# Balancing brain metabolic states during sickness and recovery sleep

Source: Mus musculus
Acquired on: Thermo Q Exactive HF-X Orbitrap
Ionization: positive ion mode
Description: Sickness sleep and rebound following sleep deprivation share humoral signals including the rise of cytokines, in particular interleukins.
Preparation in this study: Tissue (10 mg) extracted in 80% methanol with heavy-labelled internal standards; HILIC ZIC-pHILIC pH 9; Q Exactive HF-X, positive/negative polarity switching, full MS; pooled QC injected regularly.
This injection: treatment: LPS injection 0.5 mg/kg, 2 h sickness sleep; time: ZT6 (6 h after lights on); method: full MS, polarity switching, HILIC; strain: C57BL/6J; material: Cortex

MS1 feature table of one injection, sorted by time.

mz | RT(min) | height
426.9908 | 10.42 | 5.9e5
665.0383 | 10.42 | 3.1e5
584.0881 | 10.44 | 2.5e6
589.0434 | 10.44 | 9.1e5
580.9726 | 10.44 | 9.0e5
502.9856 | 10.44 | 4.5e5
291.1295 | 10.48 | 3.2e6
147.0764 | 10.50 | 5.8e6
114.0661 | 10.52 | 3.9e6
346.1257 | 10.52 | 7.6e5
529.9846 | 10.52 | 7.3e5
262.0503 | 10.52 | 3.4e5
427.0947 | 10.54 | 9.3e5
529.9719 | 10.54 | 5.7e5
871.0602 | 10.54 | 4.9e5
422.0355 | 10.55 | 1.0e6
768.0667 | 10.55 | 4.4e5
91.0147 | 10.55 | 2.9e5
107.0855 | 10.55 | 2.6e5
727.1224 | 10.57 | 1.7e6
540.0287 | 10.57 | 1.2e6
365.0621 | 10.57 | 4.3e5
522.0084 | 10.57 | 3.8e5
402.0207 | 10.57 | 2.8e5
386.0467 | 10.59 | 2.1e6
538.0828 | 10.59 | 5.7e5
442.0421 | 10.59 | 5.4e5
562.0105 | 10.59 | 3.4e5
505.0838 | 10.59 | 2.6e5
128.0705 | 10.61 | 3.1e5
122.0811 | 10.65 | 3.5e6
243.0738 | 10.67 | 1.7e6
242.6417 | 10.67 | 1.3e6
283.0185 | 10.69 | 2.2e6
225.0156 | 10.69 | 1.7e6
127.0388 | 10.69 | 1.4e6
744.0816 | 10.69 | 5.4e5
372.5443 | 10.69 | 3.9e5
320.1083 | 10.69 | 3.4e5
261.0367 | 10.71 | 6.2e6
278.0631 | 10.71 | 2.9e6
521.0660 | 10.71 | 8.7e5
207.0051 | 10.71 | 6.4e5
234.0768 | 10.71 | 5.1e5
339.0137 | 10.71 | 3.9e5
458.9819 | 10.71 | 3.5e5
298.9924 | 10.71 | 2.9e5
109.0283 | 10.71 | 2.8e5
478.9565 | 10.71 | 2.6e5
171.1127 | 10.72 | 3.3e6
375.1141 | 10.72 | 6.0e5
205.1181 | 10.72 | 4.9e5
205.0023 | 10.72 | 4.5e5
327.0793 | 10.74 | 4.1e6
263.0869 | 10.74 | 2.0e6
437.0002 | 10.74 | 2.0e6
408.1605 | 10.74 | 1.3e6
343.0533 | 10.74 | 8.4e5
254.9481 | 10.74 | 4.5e5
236.9377 | 10.74 | 3.8e5
194.0843 | 10.76 | 4.4e6
84.0443 | 10.76 | 3.6e6
128.1069 | 10.76 | 3.0e6
552.8440 | 10.76 | 2.0e6
374.9164 | 10.76 | 1.5e6
102.0548 | 10.76 | 1.0e6
394.8909 | 10.76 | 7.7e5
241.0814 | 10.76 | 4.5e5
212.1199 | 10.76 | 4.4e5
404.0247 | 10.76 | 4.4e5
612.9636 | 10.76 | 3.8e5
828.0868 | 10.76 | 2.9e5
124.0868 | 10.78 | 2.9e6
287.0868 | 10.78 | 1.3e6
76.2730 | 10.78 | 4.8e5
446.1192 | 10.78 | 4.3e5
76.2736 | 10.78 | 3.4e5
251.0464 | 10.78 | 2.8e5
245.0765 | 10.78 | 2.7e5
178.9751 | 10.80 | 5.7e6
147.0763 | 10.80 | 2.8e6
709.9333 | 10.80 | 6.7e5
618.0723 | 10.80 | 4.4e5
621.6927 | 10.80 | 3.7e5
249.0714 | 10.80 | 3.7e5
155.1066 | 10.80 | 3.4e5
185.1535 | 10.80 | 2.9e5
352.9189 | 10.82 | 2.6e6
193.9913 | 10.82 | 1.9e6
176.9633 | 10.82 | 1.6e6
176.9577 | 10.82 | 1.4e6
902.7944 | 10.82 | 6.8e5
187.0002 | 10.82 | 5.6e5
621.3183 | 10.82 | 5.2e5
136.1049 | 10.82 | 2.6e5
415.9305 | 10.84 | 3.1e6
352.9447 | 10.84 | 2.3e6
193.9927 | 10.84 | 1.9e6
194.9946 | 10.84 | 1.4e6
282.9909 | 10.84 | 1.2e6
352.9143 | 10.84 | 8.3e5
220.0019 | 10.84 | 7.3e5
193.9887 | 10.84 | 7.1e5
193.9826 | 10.84 | 5.4e5
550.8678 | 10.86 | 5.6e6
374.9040 | 10.86 | 3.2e6
194.9817 | 10.86 | 2.1e6
239.9668 | 10.86 | 2.0e6
95.9965 | 10.86 | 1.8e6
392.9145 | 10.86 | 1.1e6
97.0048 | 10.86 | 9.7e5
585.8157 | 10.86 | 7.1e5
409.8518 | 10.86 | 5.7e5
102.0912 | 10.86 | 5.2e5
78.3165 | 10.86 | 5.0e5
584.8179 | 10.86 | 3.8e5
80.9731 | 10.86 | 3.6e5
78.9938 | 10.86 | 3.6e5
284.2944 | 10.86 | 3.5e5
164.0667 | 10.86 | 3.5e5
119.0854 | 10.86 | 3.3e5
111.0440 | 10.86 | 3.2e5
239.1275 | 10.86 | 2.8e5
709.6452 | 10.86 | 2.8e5
88.2322 | 10.87 | 5.8e6
88.2330 | 10.87 | 4.2e6
726.8308 | 10.87 | 1.9e6
140.0106 | 10.87 | 1.7e6
91.0542 | 10.87 | 1.2e6
132.2228 | 10.87 | 8.3e5
132.2243 | 10.87 | 5.8e5
140.9496 | 10.87 | 5.5e5
721.8884 | 10.87 | 5.2e5
95.9952 | 10.87 | 4.3e5
449.8810 | 10.87 | 3.6e5
176.9610 | 10.89 | 1.3e6
545.9249 | 10.89 | 1.0e6
315.9413 | 10.89 | 8.3e5
123.0402 | 10.89 | 4.8e5
78.3171 | 10.89 | 3.7e5
351.0146 | 10.89 | 3.6e5
110.0712 | 10.89 | 2.7e5
77.9859 | 10.89 | 2.7e5
176.9769 | 10.91 | 3.4e6
193.9748 | 10.91 | 2.6e6
352.8786 | 10.91 | 2.5e6
352.9852 | 10.91 | 1.9e6
257.9773 | 10.91 | 1.8e6
219.0009 | 10.91 | 1.7e6
352.9512 | 10.91 | 1.6e6
177.6575 | 10.91 | 9.2e5
238.0376 | 10.91 | 8.6e5
176.2886 | 10.91 | 8.3e5
621.4428 | 10.91 | 6.2e5
621.5684 | 10.91 | 6.1e5
314.9436 | 10.91 | 6.1e5
354.8707 | 10.91 | 5.0e5
273.9172 | 10.91 | 4.7e5
200.9905 | 10.91 | 4.6e5
291.0817 | 10.91 | 4.1e5
193.2142 | 10.91 | 3.9e5
218.0233 | 10.91 | 3.9e5
194.7857 | 10.91 | 3.5e5
105.0334 | 10.91 | 2.8e5
176.9907 | 10.93 | 6.0e6
552.8560 | 10.93 | 1.9e6
376.9008 | 10.93 | 4.4e5
195.0038 | 10.93 | 4.4e5
376.8926 | 10.95 | 2.3e6
176.9782 | 10.95 | 2.0e6
613.1586 | 10.95 | 1.2e6
176.9850 | 10.95 | 1.1e6
190.0497 | 10.95 | 8.1e5
281.9939 | 10.95 | 7.9e5
194.0053 | 10.95 | 7.1e5
194.0116 | 10.95 | 5.0e5
193.9489 | 10.95 | 3.4e5
160.9648 | 10.95 | 3.0e5
307.0828 | 10.97 | 6.0e6
308.0805 | 10.97 | 6.2e5
119.0895 | 10.97 | 4.4e5
659.9004 | 10.99 | 8.3e5
393.9195 | 10.99 | 7.7e5
710.0767 | 10.99 | 7.5e5
710.5053 | 10.99 | 5.7e5
277.1025 | 10.99 | 3.9e5
166.1437 | 10.99 | 2.9e5
176.9534 | 11.00 | 2.7e6
172.0967 | 11.02 | 4.1e5
538.1618 | 11.02 | 3.5e5
144.0654 | 11.02 | 2.6e5
193.9836 | 11.04 | 3.7e5
714.6414 | 11.06 | 6.7e5
194.0031 | 11.08 | 1.7e6
193.9927 | 11.08 | 1.6e6
95.9965 | 11.08 | 1.0e6
263.0869 | 11.08 | 9.4e5
194.0210 | 11.08 | 8.8e5
109.0759 | 11.08 | 6.6e5
212.1007 | 11.08 | 4.5e5
212.0709 | 11.08 | 3.8e5
245.0766 | 11.08 | 3.6e5
260.1965 | 11.10 | 2.5e6
126.1025 | 11.10 | 2.4e6
212.0982 | 11.10 | 1.1e6
249.0714 | 11.10 | 4.0e5
710.3627 | 11.10 | 3.6e5
827.9208 | 11.10 | 2.7e5
171.1490 | 11.10 | 2.6e5
709.9334 | 11.12 | 9.1e5
714.7247 | 11.12 | 8.3e5
212.0888 | 11.12 | 4.5e5
612.7651 | 11.12 | 4.3e5
104.0705 | 11.13 | 5.6e6
710.2197 | 11.13 | 7.7e5
714.5574 | 11.13 | 4.2e5
193.1334 | 11.13 | 3.9e5
621.8180 | 11.13 | 3.5e5
121.0858 | 11.13 | 2.7e5
176.9916 | 11.17 | 1.5e6
188.1153 | 11.17 | 7.8e5
709.7898 | 11.17 | 6.4e5
659.8231 | 11.17 | 6.2e5
213.0944 | 11.17 | 5.0e5
205.1544 | 11.19 | 1.2e6
463.1457 | 11.19 | 5.3e5
259.9661 | 11.19 | 4.9e5
212.1008 | 11.19 | 4.7e5
355.2839 | 11.19 | 3.7e5
660.0542 | 11.19 | 3.5e5
544.4563 | 11.19 | 3.1e5
779.6082 | 11.21 | 3.2e5
176.9291 | 11.21 | 3.0e5
248.0762 | 11.21 | 2.6e5
130.0498 | 11.23 | 3.5e6
659.6682 | 11.23 | 7.7e5
659.7452 | 11.23 | 6.9e5
621.4424 | 11.23 | 6.5e5
106.0861 | 11.23 | 2.9e5
375.2231 | 11.23 | 2.7e5
104.1148 | 11.25 | 1.2e6
714.8081 | 11.25 | 8.0e5
104.1040 | 11.25 | 8.0e5
104.0977 | 11.26 | 1.5e6
105.1035 | 11.26 | 6.9e5
779.4255 | 11.26 | 4.4e5
259.0211 | 11.26 | 3.5e5
621.3167 | 11.28 | 6.8e5
714.6413 | 11.28 | 6.5e5
709.6451 | 11.28 | 3.7e5
176.9674 | 11.30 | 1.8e6
621.1915 | 11.30 | 6.9e5
148.0967 | 11.30 | 4.3e5
105.1039 | 11.32 | 1.4e6
444.0306 | 11.32 | 1.1e6
104.4164 | 11.34 | 2.6e5
104.1153 | 11.36 | 2.7e6
104.1045 | 11.36 | 1.5e6
352.9147 | 11.36 | 3.6e5
104.0982 | 11.38 | 2.9e6
195.9769 | 11.38 | 6.0e5
212.1000 | 11.38 | 4.0e5
98.9841 | 11.39 | 2.9e6
195.1225 | 11.39 | 3.7e5
135.1015 | 11.41 | 3.7e6
129.0181 | 11.41 | 5.9e5
172.1160 | 11.43 | 3.2e5
76.0756 | 11.43 | 2.6e5
210.0607 | 11.45 | 5.8e6
132.1018 | 11.45 | 2.5e6
352.9221 | 11.45 | 7.9e5
212.0888 | 11.45 | 5.0e5
414.8618 | 11.45 | 4.5e5
90.0913 | 11.45 | 4.5e5
354.9139 | 11.45 | 3.0e5
147.0287 | 11.45 | 2.9e5
193.0342 | 11.45 | 2.8e5
139.0025 | 11.47 | 4.2e5
265.1114 | 11.49 | 7.1e5
119.0855 | 11.49 | 3.6e5
122.0712 | 11.49 | 2.6e5
74.0963 | 11.51 | 7.4e5
516.9668 | 11.54 | 5.0e5
614.7718 | 11.54 | 4.8e5
212.1008 | 11.54 | 4.2e5
406.1449 | 11.54 | 3.7e5
612.6227 | 11.54 | 2.7e5
710.3626 | 11.54 | 2.6e5
98.9841 | 11.56 | 2.4e6
322.9923 | 11.56 | 1.9e6
341.0030 | 11.56 | 1.2e6
193.9930 | 11.56 | 6.9e5
194.0196 | 11.56 | 6.6e5
352.9473 | 11.56 | 6.1e5
212.1200 | 11.56 | 3.9e5
447.1162 | 11.58 | 3.3e5
306.0750 | 11.58 | 2.6e5
333.9402 | 11.62 | 7.1e5
316.9137 | 11.62 | 4.5e5
492.8773 | 11.62 | 3.4e5
98.9841 | 11.66 | 2.6e6
176.9516 | 11.66 | 1.4e6
175.1442 | 11.66 | 1.0e6
122.0600 | 11.66 | 2.6e5
352.8824 | 11.67 | 4.0e5
193.9928 | 11.69 | 7.1e5
352.9221 | 11.69 | 6.4e5
464.0808 | 11.71 | 4.3e6
114.0661 | 11.71 | 4.1e6
176.9529 | 11.71 | 1.4e6
212.0892 | 11.71 | 4.5e5
194.0844 | 11.73 | 4.2e6
120.0654 | 11.73 | 2.6e5
176.9900 | 11.75 | 1.5e6
194.0196 | 11.75 | 5.7e5
95.9965 | 11.75 | 4.1e5
134.1174 | 11.75 | 3.7e5
132.0767 | 11.77 | 5.7e6
171.1127 | 11.79 | 2.9e6
199.9870 | 11.80 | 3.8e6
194.0040 | 11.80 | 5.7e5
178.1334 | 11.80 | 4.8e5
128.1069 | 11.82 | 2.9e6
124.0869 | 11.82 | 2.5e6
258.9163 | 11.82 | 3.9e5
135.1014 | 11.84 | 3.3e6
176.9516 | 11.84 | 1.5e6
321.9121 | 11.84 | 8.7e5
352.8810 | 11.84 | 3.9e5
171.1126 | 11.86 | 2.5e6
275.9429 | 11.86 | 6.7e5
193.9753 | 11.86 | 5.6e5
176.9601 | 11.86 | 4.1e5
203.1500 | 11.88 | 3.1e6
456.8493 | 11.88 | 3.4e5
176.9571 | 11.88 | 3.3e5
434.8801 | 11.88 | 3.0e5
176.9660 | 11.90 | 1.6e6
334.9239 | 11.90 | 3.9e5
124.0868 | 11.92 | 2.7e6
136.0617 | 11.92 | 2.7e6
176.9786 | 11.92 | 4.9e5
406.1448 | 11.92 | 4.6e5
176.9902 | 11.94 | 1.3e6
194.0195 | 11.94 | 5.3e5
397.9200 | 11.94 | 4.8e5
352.9884 | 11.94 | 3.8e5
176.9757 | 11.95 | 1.7e6
352.9467 | 11.95 | 4.9e5
523.9972 | 11.95 | 2.7e5
194.0843 | 11.97 | 3.7e6
217.1069 | 11.97 | 2.9e6
714.7239 | 11.97 | 3.6e5
341.0028 | 11.99 | 1.6e6
516.9667 | 11.99 | 5.5e5
692.9302 | 11.99 | 3.7e5
358.0292 | 12.01 | 3.3e5
212.0889 | 12.03 | 4.3e5
176.9524 | 12.05 | 1.2e6
193.9753 | 12.05 | 4.5e5
76.0756 | 12.05 | 3.7e5
238.0237 | 12.07 | 4.9e5
413.9873 | 12.07 | 3.7e5
212.0701 | 12.07 | 3.1e5
189.1596 | 12.08 | 2.4e6
164.1280 | 12.12 | 3.3e5
194.0195 | 12.14 | 4.4e5
352.9474 | 12.14 | 4.4e5
212.1193 | 12.14 | 3.3e5
176.9901 | 12.16 | 1.1e6
193.9931 | 12.16 | 5.3e5
212.0897 | 12.16 | 4.0e5
352.9878 | 12.16 | 3.4e5
104.0705 | 12.18 | 5.3e6
135.1015 | 12.20 | 3.4e6
130.0862 | 12.22 | 1.1e6
193.9927 | 12.22 | 5.9e5
212.0893 | 12.22 | 4.5e5
176.9512 | 12.23 | 9.3e5
122.0811 | 12.25 | 2.6e6
84.0808 | 12.25 | 4.2e5
98.9841 | 12.27 | 2.0e6
258.1098 | 12.27 | 4.8e5
166.0862 | 12.27 | 2.7e5
114.0662 | 12.29 | 4.0e6
176.9758 | 12.29 | 1.3e6
104.0705 | 12.31 | 5.6e6
128.1069 | 12.31 | 2.6e6
176.9522 | 12.31 | 1.1e6
176.9910 | 12.31 | 5.4e5
212.1008 | 12.31 | 4.1e5
193.9757 | 12.31 | 4.0e5
352.8811 | 12.31 | 3.4e5
86.0600 | 12.33 | 2.2e6
124.0869 | 12.37 | 2.1e6
103.0865 | 12.37 | 1.2e6
212.0893 | 12.37 | 4.4e5
100.1120 | 12.37 | 4.0e5
104.0705 | 12.38 | 5.4e6
132.1018 | 12.38 | 2.7e6
